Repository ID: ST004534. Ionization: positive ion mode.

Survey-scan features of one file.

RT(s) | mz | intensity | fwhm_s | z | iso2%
106 | 810.653 | 1.6e6 | 9 | - | -
106 | 843.736 | 1.4e6 | 9 | - | -
106 | 839.513 | 1.2e6 | 9 | - | -
106 | 838.781 | 9.7e5 | 9 | - | -
106 | 803.698 | 6.7e5 | 9 | 1 | -
106 | 824.482 | 6.2e5 | 9 | 1 | 56
106 | 848.286 | 4.8e5 | 9 | - | -
106 | 801.633 | 3.5e5 | 9 | 1 | -
106 | 819.608 | 2.6e5 | 9 | - | -
106 | 803.600 | 1.5e5 | 9 | - | -
106 | 801.819 | 1.3e5 | 9 | - | -
107 | 808.737 | 2.4e6 | 9 | 1 | -
107 | 840.512 | 1.2e6 | 9 | - | -
107 | 806.317 | 3.4e5 | 9 | - | -
107 | 804.348 | 3.2e5 | 9 | - | -
108 | 839.708 | 2.0e6 | 9 | 1 | -
108 | 809.486 | 1.0e6 | 9 | - | -
108 | 815.650 | 8.6e5 | 9 | 1 | -
108 | 817.883 | 5.9e5 | 9 | 1 | -
108 | 815.451 | 5.9e5 | 9 | 1 | -
108 | 837.619 | 3.0e5 | 9 | - | -
108 | 848.490 | 2.5e5 | 9 | - | -
108 | 836.437 | 2.0e5 | 8 | - | -
108 | 849.443 | 1.9e5 | 8 | - | -
108 | 821.442 | 1.8e5 | 9 | - | -
108 | 836.355 | 1.7e5 | 9 | - | -
108 | 806.793 | 1.4e5 | 8 | - | -
108 | 838.509 | 2.4e6 | 9 | - | -
108 | 825.559 | 1.9e6 | 9 | 1 | -
108 | 838.689 | 1.4e6 | 9 | - | -
108 | 835.754 | 8.6e5 | 9 | - | -
108 | 842.475 | 6.7e5 | 9 | - | -
108 | 821.528 | 6.2e5 | 9 | - | -
108 | 831.632 | 4.0e5 | 9 | - | -
108 | 839.650 | 3.9e5 | 9 | - | -
108 | 800.615 | 3.9e5 | 9 | - | -
108 | 833.355 | 2.4e5 | 9 | - | -
108 | 828.559 | 2.0e5 | 9 | - | -
108 | 822.435 | 1.6e5 | 5 | - | -
108 | 807.412 | 1.5e5 | 6 | 2 | -
109 | 827.708 | 8.2e6 | 9 | 1 | -
109 | 805.359 | 3.0e6 | 9 | 1 | -
109 | 842.726 | 1.9e6 | 9 | - | -
109 | 824.330 | 1.5e6 | 9 | - | -
109 | 834.596 | 9.3e5 | 9 | 1 | -
109 | 807.638 | 6.4e5 | 9 | - | -
109 | 833.588 | 5.9e5 | 9 | - | -
109 | 841.520 | 4.9e5 | 9 | - | -
109 | 833.739 | 4.4e5 | 9 | - | -
109 | 846.666 | 2.5e5 | 9 | - | -
109 | 832.240 | 2.5e5 | 9 | 1 | 78
109 | 803.958 | 2.3e5 | 9 | - | -
109 | 818.348 | 1.9e5 | 9 | - | -
109 | 803.393 | 1.5e5 | 9 | - | -
109 | 831.380 | 1.2e5 | 4 | - | -
110 | 846.279 | 8.9e6 | 9 | 1 | -
110 | 813.690 | 4.8e6 | 9 | - | -
110 | 806.566 | 4.8e6 | 9 | - | -
110 | 823.677 | 3.8e6 | 9 | - | -
110 | 815.704 | 3.3e6 | 9 | 1 | 27
110 | 819.725 | 1.3e6 | 9 | - | -
110 | 811.753 | 8.9e5 | 9 | 1 | -
110 | 829.667 | 6.0e5 | 9 | - | -
110 | 839.783 | 4.6e5 | 9 | - | -
110 | 840.654 | 3.7e5 | 9 | - | -
110 | 803.649 | 3.6e5 | 9 | - | -
110 | 808.481 | 2.8e5 | 9 | - | -
110 | 811.832 | 1.9e5 | 9 | - | -
110 | 805.617 | 1.5e5 | 9 | - | -
110 | 813.275 | 9.3e6 | 9 | - | -
110 | 822.753 | 5.5e6 | 9 | - | -
110 | 835.666 | 3.8e6 | 9 | 1 | -
110 | 811.598 | 3.2e6 | 9 | - | -
110 | 849.693 | 2.9e6 | 9 | - | -
110 | 826.696 | 2.8e6 | 9 | - | -
110 | 836.768 | 2.1e6 | 9 | - | -
110 | 802.556 | 1.8e6 | 9 | - | -
110 | 834.753 | 1.6e6 | 9 | - | -
110 | 833.649 | 9.3e5 | 9 | 1 | -
110 | 817.664 | 6.5e5 | 9 | - | -
110 | 847.363 | 5.4e5 | 9 | 1 | -
110 | 822.536 | 5.1e5 | 9 | - | -
110 | 816.387 | 3.9e5 | 9 | - | -
110 | 831.568 | 2.9e5 | 9 | - | -
110 | 818.488 | 2.5e5 | 4 | 2 | -
110 | 829.436 | 2.4e5 | 4 | - | -
110 | 800.311 | 2.3e5 | 9 | - | -
110 | 832.634 | 2.2e5 | 8 | - | -
110 | 804.324 | 2.0e5 | 9 | - | -
110 | 835.463 | 1.9e5 | 9 | - | -
110 | 820.380 | 1.8e5 | 6 | - | -
110 | 811.947 | 1.7e5 | 9 | - | -
110 | 825.621 | 1.6e5 | 9 | - | -
110 | 816.278 | 1.6e5 | 9 | - | -
110 | 831.961 | 1.4e5 | 9 | - | -
111 | 809.650 | 3.1e6 | 9 | - | -
111 | 806.507 | 2.8e6 | 9 | - | -
111 | 843.682 | 1.0e6 | 9 | - | -
111 | 831.731 | 8.6e5 | 9 | - | -
111 | 836.612 | 7.5e5 | 9 | - | -
